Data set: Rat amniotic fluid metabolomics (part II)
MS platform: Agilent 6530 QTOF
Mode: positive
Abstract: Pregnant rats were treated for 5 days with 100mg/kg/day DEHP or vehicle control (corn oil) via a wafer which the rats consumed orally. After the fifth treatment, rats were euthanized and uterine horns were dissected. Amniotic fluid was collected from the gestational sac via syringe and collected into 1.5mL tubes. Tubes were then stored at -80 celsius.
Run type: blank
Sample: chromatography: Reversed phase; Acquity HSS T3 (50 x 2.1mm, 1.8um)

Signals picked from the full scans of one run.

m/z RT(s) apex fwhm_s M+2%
613.460 1748 5.8e3 10 -
185.113 1751 4.2e3 2 -
167.064 1752 5.9e3 5 -
672.625 1753 2.4e4 9 13
703.566 1755 6.0e3 12 -
127.956 1762 8.0e3 5 -
127.981 1763 5.5e3 5 -
863.672 1765 4.5e3 34 -
138.974 1766 3.7e3 4 -
127.968 1767 7.5e3 3 -
661.539 1769 2.2e4 10 -
182.974 1771 3.6e3 20 -
839.676 1772 7.1e3 25 -
634.532 1776 4.6e3 8 15
127.956 1777 8.0e3 11 -
127.957 1787 7.9e3 7 -
127.980 1788 5.7e3 3 -
647.561 1791 4.2e3 10 -
